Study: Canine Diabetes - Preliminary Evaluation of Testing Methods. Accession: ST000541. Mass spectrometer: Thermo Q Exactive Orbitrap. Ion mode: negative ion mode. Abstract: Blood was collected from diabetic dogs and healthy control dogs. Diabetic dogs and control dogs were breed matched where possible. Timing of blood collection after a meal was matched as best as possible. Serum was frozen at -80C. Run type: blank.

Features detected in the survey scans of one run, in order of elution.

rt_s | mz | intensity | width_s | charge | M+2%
7 | 268.879 | 5.3e4 | 17 | - | -
7 | 142.927 | 4.3e4 | 9 | - | -
7 | 217.939 | 4.2e4 | 8 | - | -
7 | 199.929 | 2.8e4 | 8 | - | -
7 | 115.991 | 2.4e4 | 7 | - | -
7 | 142.014 | 1.9e4 | 3 | - | -
7 | 179.885 | 2.9e4 | 5 | - | -
7 | 221.903 | 1.9e4 | 3 | - | -
8 | 231.955 | 3.3e4 | 6 | - | -
8 | 124.004 | 3.2e4 | 10 | - | -
8 | 182.987 | 2.7e4 | 7 | - | -
8 | 246.871 | 2.5e4 | 11 | - | -
8 | 170.833 | 3.4e4 | 6 | - | -
8 | 123.946 | 2.9e4 | 8 | - | -
8 | 324.900 | 8.6e4 | 12 | - | -
8 | 321.901 | 3.3e4 | 10 | - | -
9 | 153.947 | 3.5e4 | 11 | - | -
9 | 214.861 | 2.6e4 | 6 | - | -
9 | 149.009 | 2.4e4 | 8 | - | -
9 | 115.040 | 1.9e4 | 7 | - | -
9 | 260.897 | 1.1e5 | 27 | - | -
9 | 192.909 | 3.8e4 | 9 | - | -
9 | 118.030 | 2.1e4 | 2 | - | -
9 | 168.836 | 2.6e4 | 4 | - | -
9 | 172.831 | 2.6e4 | 4 | - | -
9 | 178.958 | 3.8e4 | 26 | - | -
9 | 406.849 | 2.3e4 | 3 | - | -
9 | 251.876 | 1.9e4 | 3 | - | -
10 | 223.798 | 2.4e4 | 2 | - | -
10 | 368.830 | 2.1e4 | 1 | - | -
10 | 234.903 | 8.8e4 | 12 | - | -
10 | 132.030 | 7.9e4 | 14 | - | -
10 | 114.020 | 6.5e4 | 19 | - | -
10 | 320.903 | 5.6e4 | 15 | - | -
10 | 292.858 | 1.9e4 | 5 | - | -
11 | 92.007 | 9.6e4 | 10 | - | -
11 | 368.903 | 2.7e4 | 7 | - | -
11 | 189.999 | 2.0e4 | 5 | - | -
11 | 102.019 | 3.1e4 | 26 | - | -
11 | 350.892 | 4.1e4 | 19 | - | -
11 | 96.009 | 2.8e4 | 19 | - | -
12 | 360.845 | 2.1e4 | 4 | - | -
12 | 88.965 | 8.2e4 | 7 | - | -
12 | 113.024 | 2.0e4 | 2 | - | -
12 | 97.004 | 1.9e4 | 4 | - | -
12 | 92.025 | 1.3e5 | 1 | - | -
12 | 290.861 | 4.8e4 | 27 | - | -
12 | 128.035 | 2.5e4 | 8 | - | -
12 | 317.895 | 2.1e4 | 2 | - | -
12 | 155.944 | 2.1e4 | 6 | - | -
13 | 256.955 | 2.3e4 | 1 | - | -
13 | 116.025 | 2.2e4 | 7 | - | -
13 | 300.890 | 2.9e4 | 20 | - | -
14 | 117.019 | 1.9e4 | 1 | - | -
14 | 345.883 | 2.1e4 | 3 | - | -
15 | 304.913 | 2.0e4 | 4 | - | -
16 | 115.999 | 2.2e4 | 1 | - | -
17 | 152.958 | 2.1e4 | 6 | - | -
17 | 112.999 | 1.0e5 | 33 | - | -
17 | 170.941 | 2.5e4 | 1 | - | -
18 | 366.861 | 3.1e4 | 11 | - | -
18 | 456.858 | 2.3e4 | 3 | - | -
18 | 92.007 | 1.1e5 | 4 | - | -
19 | 99.008 | 3.2e4 | 24 | - | -
19 | 147.939 | 2.5e4 | 2 | - | -
19 | 199.805 | 7.4e4 | 2 | - | -
19 | 257.819 | 4.6e4 | 2 | - | -
19 | 201.802 | 1.9e4 | 2 | - | -
20 | 255.822 | 3.7e4 | 3 | - | -
20 | 115.040 | 2.2e4 | 3 | - | -
20 | 158.922 | 1.9e4 | 3 | - | -
21 | 88.965 | 1.2e5 | 6 | - | -
22 | 92.007 | 1.1e5 | 4 | - | -
22 | 101.024 | 4.6e4 | 26 | - | -
22 | 296.873 | 2.0e4 | 2 | - | -
22 | 101.007 | 2.4e4 | 5 | - | -
22 | 101.975 | 2.1e4 | 1 | - | -
22 | 298.917 | 1.1e5 | 25 | - | -
22 | 186.965 | 1.1e5 | 33 | - | -
22 | 221.941 | 2.5e4 | 23 | - | -
24 | 326.903 | 2.6e4 | 2 | - | -
24 | 321.902 | 1.9e4 | 4 | - | -
25 | 368.903 | 2.4e4 | 6 | - | -
26 | 92.007 | 1.1e5 | 5 | - | -
26 | 89.024 | 9.6e4 | 21 | - | -
26 | 146.947 | 3.4e4 | 4 | - | -
26 | 251.876 | 2.0e4 | 1 | - | -
26 | 125.900 | 2.2e4 | 2 | - | -
26 | 208.947 | 2.7e4 | 9 | - | -
26 | 202.970 | 2.0e4 | 2 | - | -
27 | 133.014 | 4.9e4 | 28 | - | -
27 | 128.980 | 3.4e4 | 23 | - | -
27 | 90.980 | 1.9e4 | 12 | - | -
27 | 146.946 | 4.3e4 | 11 | - | -
27 | 299.882 | 2.9e4 | 3 | - | -
28 | 299.918 | 1.9e4 | 2 | - | -
28 | 134.994 | 6.7e4 | 21 | - | -
28 | 118.987 | 2.6e4 | 3 | - | -
29 | 88.899 | 1.9e4 | 2 | - | -
29 | 178.984 | 1.2e5 | 25 | - | -
29 | 96.960 | 5.4e4 | 26 | - | -
29 | 92.974 | 3.9e4 | 31 | - | -
29 | 132.995 | 3.1e4 | 8 | - | -
29 | 231.978 | 2.1e4 | 2 | - | -
30 | 208.917 | 3.4e4 | 4 | - | -
30 | 266.945 | 2.3e4 | 3 | - | -
30 | 204.979 | 5.6e4 | 27 | - | -
30 | 100.988 | 4.8e4 | 23 | - | -
31 | 222.936 | 3.4e4 | 15 | - | -
32 | 232.974 | 8.7e4 | 30 | - | -
32 | 78.958 | 2.5e4 | 1 | - | -
32 | 299.918 | 1.9e4 | 1 | - | -
32 | 147.939 | 2.0e4 | 3 | - | -
32 | 115.015 | 2.3e4 | 10 | - | -
32 | 179.936 | 2.1e4 | 7 | - | -
33 | 146.947 | 3.0e4 | 2 | - | -
33 | 163.840 | 2.9e4 | 3 | - | -
33 | 294.897 | 2.0e4 | 1 | - | -
33 | 244.949 | 1.9e4 | 2 | - | -
33 | 278.902 | 1.2e5 | 3 | - | -
33 | 196.944 | 1.1e5 | 2 | - | -
33 | 134.988 | 7.3e4 | 2 | - | -
33 | 218.970 | 6.6e4 | 3 | - | -
33 | 296.913 | 6.4e4 | 3 | - | -
33 | 222.985 | 6.1e4 | 2 | - | -
33 | 184.943 | 4.8e4 | 2 | - | -
33 | 122.988 | 3.8e4 | 2 | - | -
33 | 212.938 | 3.6e4 | 2 | - | -
33 | 216.954 | 3.3e4 | 2 | - | -
33 | 248.947 | 2.9e4 | 3 | - | -
33 | 276.887 | 2.9e4 | 2 | - | -
33 | 189.858 | 2.8e4 | 3 | - | -
33 | 338.842 | 2.8e4 | 2 | - | -
33 | 318.894 | 2.7e4 | 3 | - | -
33 | 306.943 | 2.5e4 | 2 | - | -
33 | 182.954 | 2.1e4 | 3 | - | -
33 | 209.834 | 1.2e5 | 2 | - | -
33 | 308.925 | 1.0e5 | 2 | - | -
33 | 392.861 | 8.8e4 | 3 | - | -
33 | 294.947 | 8.0e4 | 2 | - | -
33 | 190.941 | 8.0e4 | 2 | - | -
33 | 226.944 | 6.6e4 | 3 | - | -
33 | 161.850 | 6.6e4 | 2 | - | -
33 | 436.851 | 6.5e4 | 3 | - | -
33 | 127.870 | 6.5e4 | 3 | - | -
33 | 163.847 | 6.1e4 | 2 | - | -
33 | 496.885 | 5.5e4 | 2 | - | -
33 | 194.928 | 5.4e4 | 2 | - | -
33 | 140.954 | 5.4e4 | 2 | - | -
33 | 236.941 | 5.3e4 | 2 | - | -
33 | 217.865 | 5.1e4 | 2 | - | -
33 | 332.899 | 4.9e4 | 3 | - | -
33 | 130.956 | 4.7e4 | 3 | - | -
33 | 157.863 | 4.3e4 | 2 | - | -
33 | 328.884 | 3.6e4 | 1 | - | -
33 | 290.915 | 3.6e4 | 2 | - | -
33 | 210.923 | 3.0e4 | 2 | - | -
33 | 187.873 | 3.0e4 | 2 | - | -
33 | 193.815 | 2.7e4 | 2 | - | -
33 | 416.859 | 2.5e4 | 2 | - | -
33 | 238.917 | 2.5e4 | 2 | - | -
33 | 210.950 | 2.5e4 | 3 | - | -
33 | 203.844 | 2.4e4 | 2 | - | -
33 | 76.982 | 2.3e4 | 2 | - | -
33 | 332.922 | 2.3e4 | 2 | - | -
33 | 266.952 | 1.2e5 | 2 | - | -
33 | 210.962 | 1.2e5 | 2 | - | -
33 | 166.933 | 1.1e5 | 3 | - | -
33 | 125.873 | 9.9e4 | 3 | - | -
33 | 252.996 | 9.2e4 | 2 | - | -
33 | 264.936 | 8.9e4 | 2 | - | -
33 | 250.907 | 7.1e4 | 3 | - | -
33 | 225.001 | 6.7e4 | 2 | - | -
33 | 215.868 | 6.5e4 | 2 | - | -
33 | 194.990 | 6.2e4 | 2 | - | -
33 | 201.802 | 5.5e4 | 2 | - | -
33 | 192.957 | 4.1e4 | 2 | - | -
33 | 292.931 | 3.9e4 | 2 | - | -
33 | 213.957 | 3.7e4 | 3 | - | -
33 | 179.842 | 3.6e4 | 2 | - | -
33 | 168.930 | 3.4e4 | 2 | - | -
33 | 384.887 | 3.0e4 | 2 | - | -
33 | 161.842 | 3.0e4 | 5 | - | -
33 | 159.860 | 2.9e4 | 2 | - | -
33 | 356.892 | 2.8e4 | 1 | - | -
33 | 187.978 | 2.5e4 | 1 | - | -
33 | 324.906 | 2.5e4 | 2 | - | -
33 | 312.863 | 2.4e4 | 1 | - | -
33 | 518.867 | 2.3e4 | 2 | - | -
33 | 406.890 | 2.0e4 | 1 | - | -
33 | 189.870 | 1.9e4 | 2 | - | -
33 | 246.926 | 1.9e4 | 1 | - | -
34 | 270.929 | 1.3e5 | 2 | - | -
34 | 348.872 | 9.7e4 | 3 | - | -
34 | 254.939 | 9.3e4 | 3 | - | -
34 | 170.946 | 6.0e4 | 3 | - | -
34 | 268.918 | 5.9e4 | 2 | - | -
34 | 246.965 | 5.2e4 | 2 | - | -
34 | 376.889 | 4.3e4 | 3 | - | -
34 | 420.879 | 4.2e4 | 3 | - | -
